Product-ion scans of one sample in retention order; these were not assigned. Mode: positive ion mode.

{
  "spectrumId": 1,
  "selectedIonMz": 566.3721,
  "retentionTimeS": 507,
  "peak_list": [[566.3712, 999], [564.8483, 32], [564.3602, 39], [563.8901, 27], [563.3658, 58], [282.2756, 44], [280.2590, 28], [227.2033, 137], [149.1335, 30], [85.1024, 23]]
}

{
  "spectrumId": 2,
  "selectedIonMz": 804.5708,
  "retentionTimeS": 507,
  "peak_list": [[802.5654, 342], [802.5222, 319], [801.5761, 999], [801.5281, 468], [302.2024, 319], [244.1667, 337], [215.1451, 667], [186.1235, 659], [175.1320, 695], [117.0913, 861]]
}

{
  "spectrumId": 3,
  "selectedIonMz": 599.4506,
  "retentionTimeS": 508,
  "peak_list": [[599.4512, 999], [597.9039, 35], [597.4544, 17], [597.3609, 20], [596.4324, 23], [567.3291, 16], [566.3818, 16], [231.1994, 19], [216.1492, 16], [202.1135, 15]]
}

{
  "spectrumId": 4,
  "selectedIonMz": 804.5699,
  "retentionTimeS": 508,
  "peak_list": [[802.5635, 613], [802.5231, 838], [801.5479, 534], [302.2067, 831], [273.1869, 739], [244.1630, 999], [215.1446, 590], [186.1231, 527], [175.1318, 818], [117.0910, 580]]
}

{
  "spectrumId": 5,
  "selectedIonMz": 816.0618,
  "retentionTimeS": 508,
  "peak_list": [[816.0607, 999], [814.5537, 212], [813.5853, 108], [813.0875, 112], [813.0327, 71], [812.5956, 47], [812.5348, 74], [812.0308, 34], [309.2771, 31], [199.1351, 27]]
}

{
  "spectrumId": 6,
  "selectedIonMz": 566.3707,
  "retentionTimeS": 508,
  "peak_list": [[566.3713, 999], [563.4030, 60], [563.3601, 51], [345.2628, 31], [277.1836, 36], [243.2314, 33], [227.1967, 62], [214.1307, 35], [123.1164, 39], [81.0732, 37]]
}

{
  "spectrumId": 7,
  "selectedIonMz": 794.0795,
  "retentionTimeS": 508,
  "peak_list": [[792.5070, 281], [791.5714, 547], [791.5097, 332], [791.0291, 651], [790.5195, 999], [291.2190, 289], [233.1747, 472], [204.1558, 305], [175.1298, 622], [117.0916, 826]]
}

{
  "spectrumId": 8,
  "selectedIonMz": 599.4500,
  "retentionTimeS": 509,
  "peak_list": [[599.4488, 999], [597.4724, 22], [597.3964, 18], [596.8961, 23], [596.4064, 49], [317.1736, 30], [278.2408, 19], [214.1552, 18], [173.1563, 33], [149.1002, 17]]
}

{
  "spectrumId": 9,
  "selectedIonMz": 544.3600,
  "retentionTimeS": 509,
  "peak_list": [[544.3575, 999], [542.3640, 57], [488.0965, 38], [377.0012, 43], [293.2079, 37], [261.1476, 44], [228.8267, 42], [215.1430, 37], [186.1328, 53], [117.0781, 39]]
}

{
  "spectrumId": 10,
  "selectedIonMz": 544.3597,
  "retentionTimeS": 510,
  "peak_list": [[544.3575, 999], [541.3741, 62], [523.3406, 40], [393.1906, 40], [351.2300, 50], [315.2796, 41], [199.1421, 55], [169.0805, 41], [159.1183, 40], [158.1081, 50]]
}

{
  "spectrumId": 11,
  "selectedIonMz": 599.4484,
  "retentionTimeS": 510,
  "peak_list": [[599.4498, 999], [597.8799, 46], [597.3879, 94], [596.9091, 38], [596.8230, 31], [317.1723, 31], [309.2742, 34], [175.0863, 30], [171.1366, 38], [133.0881, 35]]
}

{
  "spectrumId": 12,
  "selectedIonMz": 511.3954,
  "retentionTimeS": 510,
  "peak_list": [[511.4001, 999], [509.3578, 65], [509.0116, 59], [508.5461, 62], [227.2362, 39], [217.0975, 51], [217.0244, 39], [143.0887, 54], [123.1148, 46], [97.0990, 39]]
}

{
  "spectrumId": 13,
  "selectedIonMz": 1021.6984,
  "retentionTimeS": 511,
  "peak_list": [[1021.6984, 999], [1020.1514, 23], [1019.6664, 43], [1019.1431, 23], [1018.7408, 51], [1018.6745, 91], [1018.1503, 43], [1017.7538, 39], [1017.6674, 144], [227.1979, 39]]
}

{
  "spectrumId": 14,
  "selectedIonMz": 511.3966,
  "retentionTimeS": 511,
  "peak_list": [[511.3995, 999], [303.1958, 44], [291.8081, 42], [280.1143, 41], [231.1231, 49], [229.1526, 45], [227.2000, 69], [140.1504, 41], [95.0844, 41], [89.0601, 42]]
}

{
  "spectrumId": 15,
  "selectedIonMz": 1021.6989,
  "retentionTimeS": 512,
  "peak_list": [[1021.6998, 999], [1019.7507, 22], [1019.6682, 29], [1019.1521, 18], [1018.7249, 20], [1018.6807, 23], [1018.6337, 23], [1017.7373, 58], [1017.6715, 36], [227.2009, 19]]
}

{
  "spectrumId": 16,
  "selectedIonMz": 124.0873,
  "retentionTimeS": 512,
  "peak_list": [[124.0860, 999], [83.0608, 19]]
}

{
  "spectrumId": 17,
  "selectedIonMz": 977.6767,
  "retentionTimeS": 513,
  "peak_list": [[977.6754, 999], [975.6453, 33], [974.7082, 20], [974.6346, 48], [974.1130, 17], [973.6465, 49], [778.5071, 15], [309.2785, 11], [228.2042, 20], [227.2000, 51]]
}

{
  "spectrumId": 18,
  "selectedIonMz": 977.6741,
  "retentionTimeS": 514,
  "peak_list": [[977.6757, 999], [975.6089, 18], [974.6673, 48], [973.6948, 36], [973.6149, 25], [896.0533, 17], [817.4805, 14], [777.4958, 28], [310.2858, 13], [228.2071, 23]]
}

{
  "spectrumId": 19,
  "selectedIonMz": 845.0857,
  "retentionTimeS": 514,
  "peak_list": [[845.0837, 999], [843.5651, 213], [843.0909, 56], [842.5681, 96], [842.1074, 68], [842.0322, 91], [841.6453, 58], [841.5872, 65], [841.5430, 66], [309.2745, 93]]
}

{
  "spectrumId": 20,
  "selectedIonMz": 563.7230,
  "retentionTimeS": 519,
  "peak_list": [[561.4152, 279], [561.3815, 225], [409.2661, 209], [327.3482, 178], [310.3059, 999], [299.3058, 249], [282.2794, 515], [228.8176, 225], [186.1195, 178], [81.0311, 269]]
}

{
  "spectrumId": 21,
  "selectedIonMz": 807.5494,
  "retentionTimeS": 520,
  "peak_list": [[807.5427, 999], [805.9976, 199], [805.5897, 212], [805.5452, 224], [805.0781, 114], [805.0278, 82], [804.5832, 105], [804.5109, 207], [803.5712, 263], [803.5210, 251]]
}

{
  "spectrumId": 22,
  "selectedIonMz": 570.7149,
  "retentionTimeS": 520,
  "peak_list": [[570.7143, 999], [567.5148, 74], [567.4760, 66], [554.8672, 76], [552.4998, 87], [447.2888, 76], [383.3473, 120], [287.2391, 66], [283.2900, 122], [244.1558, 68]]
}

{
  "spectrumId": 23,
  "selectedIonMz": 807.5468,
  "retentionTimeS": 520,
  "peak_list": [[807.5437, 999], [806.0359, 102], [805.5898, 279], [805.0589, 96], [804.5825, 105], [804.4916, 97], [803.5718, 148], [803.5219, 181], [649.8557, 177], [309.2802, 96]]
}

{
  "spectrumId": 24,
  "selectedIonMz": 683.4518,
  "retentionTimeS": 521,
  "peak_list": [[683.4540, 999], [681.4940, 553], [680.9509, 514], [680.4532, 292], [679.9583, 122], [679.4501, 177], [401.2435, 112], [311.2990, 119], [287.2265, 109], [183.1159, 109]]
}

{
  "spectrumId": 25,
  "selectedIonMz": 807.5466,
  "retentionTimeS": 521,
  "peak_list": [[807.5483, 999], [806.0187, 119], [805.5279, 220], [805.0676, 103], [804.5363, 215], [804.0305, 114], [803.5212, 396], [311.2933, 124], [309.2811, 131], [177.1084, 99]]
}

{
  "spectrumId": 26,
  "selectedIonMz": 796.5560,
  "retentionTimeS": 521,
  "peak_list": [[796.5482, 601], [795.0170, 545], [794.5117, 619], [793.5651, 864], [793.5001, 478], [793.0228, 404], [307.2635, 380], [283.2640, 472], [227.1980, 999], [101.0603, 557]]
}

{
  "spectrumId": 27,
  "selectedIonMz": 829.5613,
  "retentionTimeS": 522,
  "peak_list": [[829.5568, 904], [827.5938, 406], [827.5563, 481], [826.5606, 362], [826.0437, 525], [825.5935, 362], [825.5455, 999], [621.4153, 223], [273.1885, 376], [186.1221, 308]]
}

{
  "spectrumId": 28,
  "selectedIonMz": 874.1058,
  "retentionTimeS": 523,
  "peak_list": [[874.1011, 999], [872.5653, 263], [872.0408, 126], [871.6194, 338], [871.5771, 258], [871.0637, 341], [870.5713, 506], [870.0744, 382], [869.5694, 137], [175.1372, 161]]
}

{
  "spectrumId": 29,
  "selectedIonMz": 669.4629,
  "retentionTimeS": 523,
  "peak_list": [[669.4629, 999], [667.9302, 282], [667.5019, 267], [667.3914, 161], [666.9467, 254], [666.4244, 226], [399.2447, 121], [343.2215, 146], [311.2936, 239], [177.1308, 112]]
}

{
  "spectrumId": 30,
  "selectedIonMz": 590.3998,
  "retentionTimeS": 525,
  "peak_list": [[590.4041, 999], [588.5579, 423], [588.4290, 95], [587.5497, 513], [587.4041, 90], [542.6546, 90], [311.2946, 105], [310.3131, 103], [307.1915, 210], [217.1303, 88]]
}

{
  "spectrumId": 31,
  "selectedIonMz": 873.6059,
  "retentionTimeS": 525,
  "peak_list": [[873.6031, 999], [871.6136, 102], [871.0775, 39], [870.5808, 95], [870.0692, 146], [869.5771, 116], [790.5245, 25], [788.5023, 28], [309.2723, 30], [307.2626, 43]]
}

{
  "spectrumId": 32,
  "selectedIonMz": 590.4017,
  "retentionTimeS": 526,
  "peak_list": [[590.4015, 999], [588.5469, 382], [588.4209, 280], [587.5422, 552], [587.4048, 178], [308.1864, 107], [306.1761, 86], [233.1815, 89], [178.1233, 94], [81.0287, 86]]
}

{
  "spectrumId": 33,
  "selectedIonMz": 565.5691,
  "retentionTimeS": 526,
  "peak_list": [[565.5681, 980], [327.3360, 91], [311.3156, 162], [310.3124, 999], [299.3048, 120], [283.2820, 143], [282.2775, 730], [281.2942, 180], [175.1292, 92], [117.0910, 182]]
}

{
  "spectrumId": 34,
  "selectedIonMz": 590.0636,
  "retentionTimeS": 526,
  "peak_list": [[590.0669, 999], [588.5510, 260], [588.4624, 59], [588.4037, 154], [587.5518, 454], [412.3598, 45], [307.1855, 66], [281.2966, 45], [195.8082, 83], [117.0899, 76]]
}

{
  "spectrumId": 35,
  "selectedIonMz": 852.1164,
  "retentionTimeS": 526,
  "peak_list": [[850.5985, 306], [849.5853, 282], [849.0516, 491], [848.5601, 870], [848.0587, 967], [309.2786, 352], [291.2137, 282], [233.1750, 658], [175.1326, 999], [157.1217, 282]]
}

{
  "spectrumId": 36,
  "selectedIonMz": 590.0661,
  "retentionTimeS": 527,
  "peak_list": [[590.0653, 999], [588.5518, 160], [588.4041, 63], [587.5505, 364], [587.4584, 54], [587.4167, 71], [475.3032, 36], [363.1668, 57], [251.0484, 37], [137.1052, 36]]
}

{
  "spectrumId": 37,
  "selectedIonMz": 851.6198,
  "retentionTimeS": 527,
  "peak_list": [[849.5925, 261], [849.0634, 259], [848.5613, 497], [848.0617, 999], [847.5570, 628], [309.2764, 202], [233.1736, 288], [204.1545, 248], [175.1306, 387], [117.0912, 308]]
}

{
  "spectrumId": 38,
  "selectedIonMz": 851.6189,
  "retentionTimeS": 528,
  "peak_list": [[849.5718, 225], [849.0400, 273], [848.5614, 822], [848.0555, 999], [847.5583, 894], [309.2786, 184], [233.1750, 351], [204.1526, 225], [175.1313, 642], [117.0908, 278]]
}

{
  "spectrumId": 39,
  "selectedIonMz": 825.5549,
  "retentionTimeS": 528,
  "peak_list": [[824.0443, 670], [823.5998, 491], [823.5580, 681], [823.5075, 502], [822.5593, 543], [323.2610, 566], [310.2816, 705], [309.2826, 999], [307.2619, 595], [101.0609, 705]]
}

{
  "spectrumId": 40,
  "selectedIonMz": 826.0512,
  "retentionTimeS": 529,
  "peak_list": [[826.0493, 999], [824.5341, 678], [823.5716, 207], [823.0582, 223], [355.2092, 98], [309.2823, 353], [307.2697, 155], [283.2644, 109], [207.1280, 109], [101.0604, 207]]
}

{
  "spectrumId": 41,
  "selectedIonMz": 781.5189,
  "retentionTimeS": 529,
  "peak_list": [[781.5173, 999], [779.5732, 331], [779.5060, 293], [778.5331, 233], [777.5923, 190], [309.2827, 164], [308.2752, 141], [307.2685, 139], [283.2660, 211], [215.1292, 134]]
}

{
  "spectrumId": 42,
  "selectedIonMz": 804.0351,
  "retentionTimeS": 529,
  "peak_list": [[804.0297, 999], [802.5226, 422], [802.0299, 206], [801.5997, 169], [801.5450, 249], [783.5403, 92], [309.2763, 339], [307.2632, 187], [133.0871, 89], [95.0854, 131]]
}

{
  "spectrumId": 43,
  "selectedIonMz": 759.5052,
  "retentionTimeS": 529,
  "peak_list": [[759.5036, 999], [757.9918, 124], [757.5364, 442], [757.0236, 201], [756.5396, 128], [756.4579, 128], [755.4684, 118], [309.2792, 211], [307.2602, 118], [89.0584, 105]]
}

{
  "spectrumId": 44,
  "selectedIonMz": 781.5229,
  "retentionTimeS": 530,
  "peak_list": [[781.5175, 999], [780.0126, 120], [779.6000, 95], [779.5284, 221], [779.0233, 78], [778.5071, 109], [777.9940, 134], [711.4514, 103], [309.2786, 402], [307.2609, 102]]
}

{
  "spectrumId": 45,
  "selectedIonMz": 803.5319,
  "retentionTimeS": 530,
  "peak_list": [[803.5304, 999], [802.0140, 95], [801.5331, 205], [801.4792, 114], [800.5328, 155], [799.5851, 138], [799.5247, 69], [323.2562, 65], [309.2786, 294], [307.2603, 211]]
}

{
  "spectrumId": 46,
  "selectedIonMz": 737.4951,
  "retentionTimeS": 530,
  "peak_list": [[737.4941, 999], [735.9802, 293], [735.5246, 161], [735.4720, 462], [734.4782, 187], [310.2769, 127], [309.2701, 231], [262.2510, 310], [239.0940, 129], [117.0927, 129]]
}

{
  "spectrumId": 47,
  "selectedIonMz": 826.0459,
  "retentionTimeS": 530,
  "peak_list": [[826.0424, 999], [824.5396, 383], [823.5892, 161], [823.5212, 198], [822.6257, 115], [822.5511, 117], [822.0458, 142], [309.2787, 403], [307.2622, 128], [101.0606, 171]]
}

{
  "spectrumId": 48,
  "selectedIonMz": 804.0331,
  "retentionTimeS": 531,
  "peak_list": [[804.0308, 999], [802.5195, 414], [802.0291, 174], [801.5501, 194], [801.4849, 88], [801.0587, 81], [800.5410, 108], [309.2803, 190], [308.2635, 67], [307.2671, 138]]
}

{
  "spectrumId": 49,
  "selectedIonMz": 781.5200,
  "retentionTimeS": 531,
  "peak_list": [[781.5193, 999], [779.9951, 110], [779.5391, 123], [779.4924, 121], [778.5025, 94], [777.5963, 73], [777.5150, 124], [702.4744, 67], [309.2775, 262], [307.2606, 105]]
}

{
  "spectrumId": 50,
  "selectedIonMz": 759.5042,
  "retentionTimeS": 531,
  "peak_list": [[759.5071, 999], [758.0001, 132], [757.5611, 218], [757.4916, 300], [756.9957, 132], [755.9980, 65], [755.5348, 97], [309.2747, 108], [308.2691, 69], [307.2611, 175]]
}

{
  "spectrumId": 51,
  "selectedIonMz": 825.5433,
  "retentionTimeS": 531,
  "peak_list": [[825.5466, 999], [823.5664, 311], [823.0590, 167], [822.5352, 122], [737.5002, 149], [309.2758, 279], [308.2668, 159], [307.2641, 265], [133.0838, 138], [101.0576, 172]]
}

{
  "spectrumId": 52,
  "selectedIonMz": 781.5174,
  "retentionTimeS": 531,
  "peak_list": [[781.5172, 999], [779.5410, 227], [778.5222, 88], [777.5822, 64], [777.5452, 88], [761.5242, 87], [311.2931, 61], [310.2836, 88], [309.2783, 250], [307.2651, 105]]
}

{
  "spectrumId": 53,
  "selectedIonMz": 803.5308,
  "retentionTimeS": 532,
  "peak_list": [[803.5342, 999], [802.0164, 104], [801.5271, 126], [801.0439, 75], [800.5774, 68], [800.0399, 55], [799.5396, 60], [310.2888, 70], [309.2730, 124], [307.2615, 73]]
}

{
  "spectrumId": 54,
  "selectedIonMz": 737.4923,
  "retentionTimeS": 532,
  "peak_list": [[737.4883, 999], [735.9839, 102], [735.5601, 96], [735.4818, 126], [735.0204, 81], [734.5464, 86], [734.5001, 103], [309.2792, 122], [307.2645, 208], [262.2505, 77]]
}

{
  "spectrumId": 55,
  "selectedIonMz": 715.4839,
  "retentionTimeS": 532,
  "peak_list": [[715.4758, 999], [713.9584, 104], [713.4869, 406], [712.9576, 104], [712.4783, 135], [712.4229, 93], [371.2355, 88], [309.2848, 207], [307.2603, 99], [283.2659, 88]]
}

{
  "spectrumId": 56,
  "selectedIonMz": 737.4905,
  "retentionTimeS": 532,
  "peak_list": [[737.4934, 999], [735.9749, 137], [735.5051, 188], [734.9858, 82], [724.5754, 128], [310.2858, 76], [309.2797, 142], [308.2665, 77], [307.2667, 174], [262.2501, 67]]
}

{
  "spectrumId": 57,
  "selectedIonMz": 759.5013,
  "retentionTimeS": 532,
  "peak_list": [[759.5026, 999], [757.5149, 159], [756.7261, 34], [756.5415, 54], [748.5169, 35], [323.2523, 38], [309.2814, 150], [308.2670, 31], [307.2603, 46], [177.1140, 36]]
}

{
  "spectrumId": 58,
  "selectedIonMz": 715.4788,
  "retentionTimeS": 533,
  "peak_list": [[715.4812, 999], [713.9622, 209], [713.5151, 170], [713.4579, 185], [712.9846, 148], [711.5010, 81], [310.2800, 67], [309.2781, 137], [307.2614, 63], [89.0581, 64]]
}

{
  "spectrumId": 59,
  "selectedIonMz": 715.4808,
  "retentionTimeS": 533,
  "peak_list": [[715.4794, 999], [713.9626, 100], [713.5472, 117], [713.4800, 124], [711.9783, 89], [325.2725, 50], [309.2789, 147], [307.2625, 129], [283.2626, 72], [157.1247, 52]]
}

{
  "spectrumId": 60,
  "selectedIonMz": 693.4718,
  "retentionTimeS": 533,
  "peak_list": [[693.4637, 999], [691.9123, 118], [691.4833, 488], [691.4025, 144], [670.4912, 115], [309.2794, 188], [307.2623, 399], [305.1550, 137], [283.2576, 124], [89.0598, 284]]
}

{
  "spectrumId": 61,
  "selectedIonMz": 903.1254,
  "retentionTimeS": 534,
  "peak_list": [[903.1252, 999], [901.6093, 224], [900.6504, 96], [900.5847, 149], [900.2087, 73], [899.6322, 96], [437.2392, 73], [309.2823, 115], [307.2674, 77], [215.1306, 74]]
}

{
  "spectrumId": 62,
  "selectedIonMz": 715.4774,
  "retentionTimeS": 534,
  "peak_list": [[715.4794, 999], [713.9567, 89], [713.5143, 103], [713.4678, 103], [695.4777, 59], [310.2821, 86], [309.2814, 181], [308.2635, 41], [307.2630, 88], [283.2593, 75]]
}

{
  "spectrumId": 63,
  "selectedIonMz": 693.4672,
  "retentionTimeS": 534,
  "peak_list": [[693.4657, 999], [691.4742, 346], [690.9722, 136], [690.5007, 199], [689.9539, 113], [367.3471, 123], [309.2785, 289], [307.2632, 225], [283.2662, 202], [208.9122, 134]]
}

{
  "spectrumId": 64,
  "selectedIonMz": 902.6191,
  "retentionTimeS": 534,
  "peak_list": [[902.6225, 999], [900.6461, 83], [900.6061, 75], [899.6221, 176], [899.1066, 103], [898.6005, 73], [865.6370, 69], [737.4953, 62], [313.2035, 59], [173.1186, 66]]
}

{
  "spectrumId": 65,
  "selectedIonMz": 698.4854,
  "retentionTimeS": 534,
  "peak_list": [[698.4863, 999], [695.9808, 246], [695.4862, 203], [694.9756, 157], [417.2247, 147], [309.2782, 534], [283.2523, 210], [217.1593, 134], [175.1347, 193], [133.0909, 220]]
}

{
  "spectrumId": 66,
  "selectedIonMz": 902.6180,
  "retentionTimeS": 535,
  "peak_list": [[902.6194, 999], [901.1000, 85], [900.8944, 69], [900.6478, 134], [900.5784, 76], [900.1545, 124], [899.6290, 168], [825.5395, 82], [311.2982, 60], [309.2830, 69]]
}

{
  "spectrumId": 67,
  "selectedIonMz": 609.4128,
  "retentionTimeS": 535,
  "peak_list": [[609.4083, 999], [607.9094, 60], [607.4456, 137], [607.3627, 90], [606.9045, 57], [603.8174, 58], [506.3316, 55], [395.3969, 63], [272.1873, 57], [129.0827, 57]]
}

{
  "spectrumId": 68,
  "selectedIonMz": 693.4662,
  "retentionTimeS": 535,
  "peak_list": [[693.4645, 999], [691.9493, 95], [691.4990, 137], [691.4543, 121], [690.4717, 78], [689.4919, 78], [309.2753, 171], [308.2647, 128], [307.2626, 205], [215.1674, 58]]
}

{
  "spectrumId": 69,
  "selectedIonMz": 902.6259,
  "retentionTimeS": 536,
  "peak_list": [[902.6243, 999], [901.1083, 60], [900.6493, 135], [900.5673, 66], [900.1868, 44], [900.1340, 61], [899.6362, 111], [899.5823, 62], [898.5839, 54], [117.0915, 48]]
}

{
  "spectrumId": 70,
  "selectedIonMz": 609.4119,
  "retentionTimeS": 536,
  "peak_list": [[609.4120, 999], [607.5054, 82], [607.3994, 111], [606.4020, 69], [605.9194, 69], [588.5358, 67], [280.1829, 70], [233.0790, 59], [123.1182, 96], [117.0910, 129]]
}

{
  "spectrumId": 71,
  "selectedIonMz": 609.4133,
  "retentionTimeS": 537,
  "peak_list": [[609.4099, 999], [607.4418, 44], [607.3938, 87], [606.4408, 51], [589.5316, 68], [588.5264, 65], [233.1787, 48], [175.1318, 45], [137.1060, 65], [117.0897, 58]]
}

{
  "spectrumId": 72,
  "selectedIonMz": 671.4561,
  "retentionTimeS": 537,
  "peak_list": [[669.9381, 999], [669.4690, 858], [668.5172, 474], [668.4334, 525], [668.3994, 679], [425.3675, 487], [309.2757, 743], [307.2637, 423], [289.1395, 423], [283.2633, 474]]
}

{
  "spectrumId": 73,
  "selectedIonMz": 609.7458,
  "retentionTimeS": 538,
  "peak_list": [[609.7455, 999], [607.4836, 36], [505.3504, 37], [449.3288, 35], [407.4283, 49], [273.1872, 48], [252.1570, 42], [215.0937, 34], [173.1320, 35], [135.1199, 49]]
}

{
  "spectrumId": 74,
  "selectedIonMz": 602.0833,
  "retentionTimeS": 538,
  "peak_list": [[599.4628, 97], [413.3782, 109], [412.3648, 337], [411.3626, 999], [317.1685, 111], [273.1891, 127], [247.8271, 110], [233.1769, 71], [186.1198, 132], [175.1308, 102]]
}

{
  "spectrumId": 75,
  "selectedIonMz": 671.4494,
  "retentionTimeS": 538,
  "peak_list": [[671.4467, 999], [669.4792, 142], [668.9487, 112], [668.4455, 170], [519.2516, 86], [391.2471, 142], [323.2601, 86], [309.2799, 208], [161.0761, 94], [118.0809, 84]]
}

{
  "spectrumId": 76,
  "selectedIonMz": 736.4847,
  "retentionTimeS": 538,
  "peak_list": [[736.4837, 999], [734.4609, 149], [734.0158, 121], [733.4922, 131], [732.9792, 103], [676.5117, 88], [323.2574, 149], [309.2766, 370], [307.2574, 121], [96.0829, 86]]
}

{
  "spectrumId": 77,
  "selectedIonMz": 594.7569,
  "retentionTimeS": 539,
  "peak_list": [[592.4117, 163], [591.4053, 151], [411.3593, 999], [244.1677, 175], [233.1715, 237], [215.1501, 312], [137.1050, 289], [117.0906, 402], [108.0838, 159], [81.0329, 178]]
}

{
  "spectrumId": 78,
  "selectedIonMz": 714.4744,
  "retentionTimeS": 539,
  "peak_list": [[714.4700, 999], [712.4426, 112], [711.9944, 161], [711.4912, 181], [669.9427, 90], [411.3689, 92], [323.2574, 155], [309.2777, 203], [259.1164, 75], [189.0721, 96]]
}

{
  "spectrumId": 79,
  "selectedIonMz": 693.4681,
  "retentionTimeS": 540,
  "peak_list": [[693.4647, 999], [691.4774, 195], [682.7700, 53], [310.2809, 45], [309.2785, 90], [307.2632, 48], [283.2706, 48], [155.0997, 44], [133.0909, 50], [89.0583, 63]]
}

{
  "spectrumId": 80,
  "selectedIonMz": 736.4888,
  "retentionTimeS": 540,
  "peak_list": [[736.4830, 999], [734.9612, 53], [734.5150, 82], [734.0054, 61], [733.5613, 47], [733.5179, 82], [732.9968, 92], [309.2806, 100], [264.1996, 40], [217.1047, 51]]
}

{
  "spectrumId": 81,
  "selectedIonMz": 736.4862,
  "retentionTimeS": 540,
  "peak_list": [[736.4866, 999], [734.5828, 101], [734.4811, 109], [733.5524, 194], [719.5140, 85], [522.4134, 83], [323.2608, 161], [309.2770, 137], [308.7222, 79], [283.2647, 123]]
}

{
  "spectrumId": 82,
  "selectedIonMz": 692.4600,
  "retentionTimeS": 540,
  "peak_list": [[692.4523, 999], [690.5016, 122], [690.4545, 131], [689.9623, 194], [689.4730, 175], [626.8685, 84], [609.4179, 84], [323.2605, 143], [309.2808, 182], [308.3705, 75]]
}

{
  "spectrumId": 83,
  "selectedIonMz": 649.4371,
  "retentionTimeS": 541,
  "peak_list": [[649.4456, 999], [647.9312, 122], [647.5474, 94], [647.4365, 222], [646.4523, 125], [510.8235, 125], [412.4221, 97], [411.3720, 125], [209.1642, 100], [108.0867, 165]]
}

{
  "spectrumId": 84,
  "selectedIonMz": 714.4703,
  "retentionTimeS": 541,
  "peak_list": [[714.4680, 999], [712.5045, 185], [712.1354, 95], [711.9897, 132], [711.5089, 109], [711.4748, 123], [695.4696, 100], [323.2584, 117], [309.2811, 243], [159.1391, 78]]
}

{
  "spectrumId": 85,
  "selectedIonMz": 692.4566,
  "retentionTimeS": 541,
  "peak_list": [[692.4546, 999], [690.5445, 120], [689.5281, 276], [689.4760, 209], [688.9363, 147], [323.2555, 156], [311.2905, 135], [309.2793, 364], [302.7210, 109], [190.9005, 112]]
}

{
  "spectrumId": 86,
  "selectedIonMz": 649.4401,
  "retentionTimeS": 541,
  "peak_list": [[649.4443, 999], [647.4815, 205], [647.4368, 302], [583.3898, 131], [527.3416, 115], [477.3737, 112], [427.3466, 112], [309.2781, 128], [283.2526, 112], [81.0692, 128]]
}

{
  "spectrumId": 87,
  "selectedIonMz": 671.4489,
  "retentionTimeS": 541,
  "peak_list": [[671.4541, 999], [669.5102, 220], [669.4624, 93], [668.9623, 60], [668.4421, 66], [310.2751, 53], [309.2770, 102], [265.2444, 128], [161.1344, 49], [83.0881, 88]]
}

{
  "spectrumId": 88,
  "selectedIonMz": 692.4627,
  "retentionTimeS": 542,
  "peak_list": [[692.4555, 999], [690.9620, 117], [690.4902, 109], [690.4398, 168], [689.5313, 190], [689.4804, 112], [324.2722, 107], [323.2619, 174], [309.2796, 155], [283.2671, 94]]
}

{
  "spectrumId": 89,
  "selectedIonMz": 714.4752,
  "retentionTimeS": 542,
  "peak_list": [[714.4694, 999], [712.4761, 149], [711.9988, 123], [711.5415, 114], [711.4769, 210], [710.9816, 121], [695.4691, 91], [310.2814, 181], [309.2726, 140], [307.2616, 112]]
}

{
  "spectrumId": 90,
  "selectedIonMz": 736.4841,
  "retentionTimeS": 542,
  "peak_list": [[736.4785, 999], [733.6840, 71], [733.5380, 154], [733.4614, 114], [679.4515, 83], [404.7518, 69], [323.2636, 158], [312.3019, 99], [309.2795, 163], [177.1156, 118]]
}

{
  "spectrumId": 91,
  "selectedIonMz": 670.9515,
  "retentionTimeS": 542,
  "peak_list": [[668.4562, 571], [387.2288, 304], [324.2592, 314], [323.2600, 695], [311.2983, 438], [310.2802, 504], [309.2774, 999], [307.2578, 514], [259.1504, 352], [97.0618, 323]]
}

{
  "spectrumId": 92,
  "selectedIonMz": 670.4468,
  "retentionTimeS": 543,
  "peak_list": [[670.4456, 999], [668.4912, 201], [668.4344, 322], [667.4895, 455], [667.4441, 266], [323.2543, 161], [317.2105, 141], [309.2116, 153], [279.2393, 169], [133.0901, 137]]
}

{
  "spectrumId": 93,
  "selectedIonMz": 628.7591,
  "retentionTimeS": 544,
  "peak_list": [[628.7564, 999], [626.4355, 381], [625.4788, 193], [625.2996, 173], [400.2645, 168], [319.1861, 168], [309.2732, 168], [247.8343, 173], [190.8997, 559], [187.1498, 188]]
}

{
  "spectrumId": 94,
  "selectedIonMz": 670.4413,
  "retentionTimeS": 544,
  "peak_list": [[670.4448, 999], [668.4608, 195], [668.4130, 218], [667.5475, 109], [667.4878, 116], [333.1953, 109], [309.2720, 285], [209.1177, 135], [153.1037, 109], [107.0849, 105]]
}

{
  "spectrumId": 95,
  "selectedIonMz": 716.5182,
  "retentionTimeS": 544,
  "peak_list": [[714.9786, 850], [714.4719, 999], [713.5296, 173], [713.4611, 234], [672.4545, 60], [545.3713, 70], [371.2411, 60], [309.2814, 106], [157.1219, 65], [143.0914, 59]]
}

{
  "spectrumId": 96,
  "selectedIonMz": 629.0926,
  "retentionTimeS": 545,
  "peak_list": [[629.0946, 999], [627.4731, 96], [627.4259, 390], [626.9230, 162], [626.4163, 134], [625.9333, 77], [625.4442, 94], [568.1844, 68], [190.9073, 85], [175.1287, 64]]
}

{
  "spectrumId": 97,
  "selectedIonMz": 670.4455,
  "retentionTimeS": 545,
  "peak_list": [[670.4459, 999], [667.9705, 102], [667.4752, 191], [667.4314, 105], [413.2790, 99], [333.2050, 102], [329.2435, 114], [311.2965, 138], [309.2879, 203], [97.0638, 96]]
}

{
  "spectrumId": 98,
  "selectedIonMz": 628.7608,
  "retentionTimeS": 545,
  "peak_list": [[628.7584, 999], [626.9199, 228], [626.4223, 438], [625.4822, 151], [625.4302, 159], [621.4313, 105], [307.2606, 114], [305.8826, 108], [190.9019, 142], [115.0779, 102]]
}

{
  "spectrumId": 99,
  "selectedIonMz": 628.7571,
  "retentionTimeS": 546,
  "peak_list": [[628.7568, 999], [626.9176, 63], [626.4199, 92], [625.4916, 50], [319.2214, 37], [279.2395, 37], [190.8956, 48], [175.1323, 62], [117.0903, 75], [81.0336, 41]]
}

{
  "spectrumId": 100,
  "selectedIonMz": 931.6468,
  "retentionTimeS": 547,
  "peak_list": [[931.6434, 999], [930.1304, 59], [929.6783, 98], [929.6106, 79], [929.1805, 74], [929.1188, 47], [928.6467, 41], [928.6025, 54], [927.6815, 41], [847.5549, 43]]
}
